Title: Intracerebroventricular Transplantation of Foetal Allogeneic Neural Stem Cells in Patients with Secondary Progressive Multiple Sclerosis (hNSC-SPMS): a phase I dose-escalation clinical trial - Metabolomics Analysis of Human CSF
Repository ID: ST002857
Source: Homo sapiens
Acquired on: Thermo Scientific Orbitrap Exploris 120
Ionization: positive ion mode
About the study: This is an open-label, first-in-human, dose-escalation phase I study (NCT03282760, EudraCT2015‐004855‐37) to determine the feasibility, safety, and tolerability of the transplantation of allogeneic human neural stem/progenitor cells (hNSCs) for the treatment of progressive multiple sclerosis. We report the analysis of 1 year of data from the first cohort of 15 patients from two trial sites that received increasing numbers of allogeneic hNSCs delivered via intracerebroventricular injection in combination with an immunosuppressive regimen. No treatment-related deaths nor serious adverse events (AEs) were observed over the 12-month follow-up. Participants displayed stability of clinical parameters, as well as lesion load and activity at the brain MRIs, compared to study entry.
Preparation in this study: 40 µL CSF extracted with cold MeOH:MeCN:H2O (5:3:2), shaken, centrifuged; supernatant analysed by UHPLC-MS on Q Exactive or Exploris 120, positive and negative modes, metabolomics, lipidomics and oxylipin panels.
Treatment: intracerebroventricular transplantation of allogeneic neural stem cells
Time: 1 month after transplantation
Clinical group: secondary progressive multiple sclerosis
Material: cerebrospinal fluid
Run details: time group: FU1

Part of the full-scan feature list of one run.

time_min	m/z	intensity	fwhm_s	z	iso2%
2.01	319.1516	4.1e4	6	-	-
2.01	525.8416	4.0e4	1	-	-
2.01	443.2405	4.0e4	1	-	-
2.01	87.0806	3.9e4	3	-	-
2.02	118.5278	2.0e5	17	-	-
2.02	171.1492	1.9e5	18	-	-
2.02	130.5334	1.7e5	13	-	-
2.02	221.1146	6.8e4	3	-	-
2.02	141.0911	4.5e4	7	-	-
2.02	351.1778	3.9e4	6	-	-
2.02	225.1486	3.7e4	11	-	-
2.02	130.5217	1.4e5	13	-	-
2.02	491.0505	6.0e4	2	-	-
2.02	245.2111	5.4e4	6	-	-
2.02	261.1098	4.5e4	3	-	-
2.02	181.1223	4.4e4	12	-	-
2.02	503.8287	4.2e4	1	-	-
2.02	363.1778	4.1e4	10	-	-
2.02	145.0760	3.9e5	1	-	-
2.02	119.0138	1.6e5	16	-	-
2.02	137.1074	1.0e5	1	-	-
2.02	315.1778	7.6e4	1	-	-
2.02	481.8154	5.1e4	1	-	-
2.03	161.0812	3.1e5	1	-	-
2.03	311.1465	5.1e4	5	-	-
2.03	251.2006	3.9e4	9	-	-
2.03	186.1308	2.9e5	11	-	-
2.03	230.2478	1.5e5	1	-	-
2.03	199.1304	1.4e5	1	-	-
2.03	453.1886	8.5e4	2	-	-
2.03	355.1323	6.8e4	1	-	-
2.03	163.0757	3.7e4	2	-	-
2.04	263.1253	1.4e5	2	-	-
2.04	256.2998	8.4e4	1	-	-
2.04	279.0393	6.2e5	1	-	-
2.04	227.2005	2.6e5	1	-	-
2.04	545.0967	1.6e5	6	-	-
2.04	267.1928	1.5e5	2	-	-
2.04	321.1672	8.1e4	4	-	-
2.04	339.1414	6.4e4	1	-	-
2.04	359.0286	3.8e4	4	-	-
2.05	213.1097	6.2e5	2	1	-
2.05	415.0524	5.9e5	2	1	14
2.05	357.0492	2.6e5	2	1	20
2.05	522.1185	2.1e5	7	-	-
2.05	265.1409	1.1e5	1	-	-
2.05	237.1459	8.7e4	1	-	-
2.05	258.2064	7.8e4	1	-	-
2.05	215.1641	5.9e4	1	-	-
2.05	155.9934	4.6e4	5	-	-
2.05	275.2581	4.5e4	2	-	-
2.05	744.1938	4.3e4	14	-	-
2.05	362.8530	4.0e4	4	-	-
2.05	179.1430	3.9e4	2	-	-
2.05	311.1828	1.6e5	1	-	-
2.05	523.1148	1.3e5	8	-	-
2.05	338.2666	1.0e5	2	-	-
2.05	447.2930	6.1e4	1	-	-
2.05	243.1592	6.0e4	2	-	-
2.05	351.2142	5.4e4	10	-	-
2.05	271.1904	4.9e4	2	-	-
2.05	391.3328	4.1e4	6	-	-
2.05	343.7875	3.8e4	7	-	-
2.06	543.1004	5.7e5	7	1	-
2.06	209.1536	4.7e5	1	-	-
2.06	519.1391	3.1e5	24	-	-
2.06	236.1621	1.5e5	2	-	-
2.06	214.1801	8.4e4	1	-	-
2.06	413.2663	2.7e5	7	-	-
2.06	398.8422	9.2e4	7	-	-
2.06	293.1722	8.5e4	4	-	-
2.06	234.1138	8.4e4	1	-	-
2.06	397.3246	8.2e4	11	-	-
2.06	251.1614	7.7e4	2	-	-
2.06	433.1705	7.1e4	1	-	-
2.06	426.1940	7.0e4	1	-	-
2.06	144.1384	4.6e4	2	-	-
2.06	787.6693	4.4e4	13	-	-
2.06	501.1584	4.2e4	1	-	-
2.06	255.1577	4.0e4	2	-	-
2.07	521.1184	5.5e5	8	-	-
2.07	375.2118	5.0e5	2	1	-
2.07	228.2686	3.6e5	2	1	-
2.07	302.3054	3.5e5	1	1	-
2.07	213.6004	2.7e5	2	2	-
2.07	443.1993	1.8e5	2	1	-
2.07	703.5754	1.2e5	13	-	-
2.07	761.5890	1.1e5	8	-	-
2.07	511.1868	1.0e5	2	-	-
2.07	411.1886	8.0e4	1	-	-
2.07	579.1744	7.6e4	1	-	-
2.07	125.0962	7.5e4	1	-	-
2.07	287.2216	6.5e4	1	-	-
2.07	524.1152	5.1e4	7	-	-
2.07	385.3328	4.4e4	5	-	-
2.07	715.1494	4.4e4	1	-	-
2.07	387.2743	4.0e5	2	1	-
2.07	113.0711	3.1e5	1	-	-
2.07	277.1282	2.8e5	1	-	-
2.07	83.0605	2.4e5	2	-	-
2.07	258.2792	2.2e5	1	-	-
2.07	235.1304	1.3e5	2	-	-
2.07	124.0871	1.3e5	1	-	-
2.07	318.3003	1.1e5	1	-	-
2.07	185.1172	1.0e5	1	-	-
2.07	140.0819	9.6e4	3	-	-
2.07	277.2162	9.3e4	2	-	-
2.07	385.1675	7.8e4	1	-	-
2.07	348.2745	7.0e4	1	-	-
2.07	115.0768	6.9e4	2	-	-
2.07	209.1172	6.8e4	2	-	-
2.07	338.3418	5.4e4	22	-	-
2.07	341.2618	4.7e4	5	-	-
2.07	381.2248	3.9e4	3	-	-
2.07	206.5127	4.0e5	1	-	-
2.07	361.0362	3.9e5	1	-	-
2.07	299.0618	3.4e5	2	-	-
2.07	340.0531	2.1e5	1	-	-
2.07	85.0761	2.0e5	1	-	-
2.07	407.0418	2.0e5	1	-	-
2.07	451.2305	1.9e5	1	-	-
2.07	341.0511	1.4e5	2	-	-
2.07	322.0777	1.1e5	2	-	-
2.07	327.1415	1.0e5	1	-	-
2.07	256.2999	1.0e5	1	-	-
2.07	370.9917	8.7e4	1	-	-
2.07	281.0510	7.9e4	2	-	-
2.07	316.2847	7.5e4	1	-	-
2.07	412.0182	7.0e4	2	-	-
2.07	460.9610	6.7e4	2	-	-
2.07	564.9986	6.6e4	1	-	-
2.07	277.1409	6.2e4	5	-	-
2.07	349.1986	6.2e4	5	-	-
2.07	87.0918	5.2e4	2	-	-
2.07	300.0609	4.9e4	2	-	-
2.07	195.1379	4.9e4	5	-	-
2.07	363.0332	4.6e4	1	-	-
2.07	301.0585	4.1e4	2	-	-
2.07	341.1570	3.9e4	2	-	-
2.08	74.0964	3.9e5	17	-	-
2.08	391.2844	3.5e5	6	1	-
2.08	741.1958	1.6e5	15	1	51
2.08	789.6203	7.7e4	12	-	-
2.08	438.9793	7.4e4	2	-	-
2.08	928.2684	7.1e4	6	-	-
2.08	200.0740	6.9e4	1	-	-
2.08	811.6697	5.3e4	12	-	-
2.08	804.2647	4.0e4	6	1	-
2.08	398.3405	1.6e5	7	-	-
2.08	99.0139	1.3e5	4	-	-
2.08	199.1693	1.2e5	1	-	-
2.08	267.0909	9.9e4	1	-	-
2.08	149.0233	6.9e4	2	-	-
2.08	181.1587	5.2e4	2	-	-
2.08	546.0972	4.9e4	6	-	-
2.08	291.1566	4.9e4	7	-	-
2.08	347.1828	4.3e4	4	-	-
2.08	300.2897	4.0e4	1	-	-
2.09	309.0859	4.8e5	1	-	-
2.09	161.0812	2.1e5	2	-	-
2.09	414.2697	8.3e4	6	-	-
2.09	434.3054	6.8e4	6	-	-
2.09	214.2529	4.8e4	1	-	-
2.09	429.0237	3.9e4	1	-	-
2.09	385.1834	8.6e4	1	-	-
2.09	800.1608	4.8e4	10	-	-
2.09	355.2775	4.5e4	8	-	-
2.09	155.1431	4.3e4	6	-	-
2.09	337.2350	4.0e4	10	-	-
2.10	136.0216	2.4e5	2	-	-
2.10	407.3459	1.6e5	6	2	-
2.10	151.1118	5.3e4	6	-	-
2.10	241.2163	4.4e4	4	-	-
2.10	163.0753	4.3e4	1	-	-
2.10	265.1770	4.1e4	2	-	-
2.10	270.3156	4.0e4	1	-	-
2.10	406.3380	4.0e4	5	-	-
2.10	410.8563	3.8e4	7	-	-
2.10	261.1098	7.0e5	1	1	-
2.10	559.1316	3.5e5	24	-	-
2.10	328.3211	2.3e5	2	1	-
2.10	80.0495	1.4e5	10	-	-
2.10	451.1727	5.2e4	1	-	-
2.10	692.8353	5.1e4	9	-	-
2.10	610.1846	5.1e4	4	-	-
2.10	536.1656	4.9e4	10	-	-
2.11	633.1506	5.1e5	15	1	33
2.11	924.2706	3.4e5	5	1	71
2.11	688.1619	3.3e5	3	1	36
2.11	797.1621	1.7e5	7	1	61
2.11	90.0085	9.9e4	2	-	-
2.11	374.3266	9.3e4	1	-	-
2.11	411.2719	8.3e4	3	-	-
2.11	343.2857	8.0e4	7	-	-
2.11	155.1067	7.8e4	1	-	-
2.11	435.2354	7.5e4	1	-	-
2.11	505.3350	5.5e4	1	-	-
2.11	838.8388	4.7e4	5	-	-
2.11	273.2424	4.1e4	2	-	-
2.11	653.1248	4.1e4	6	-	-
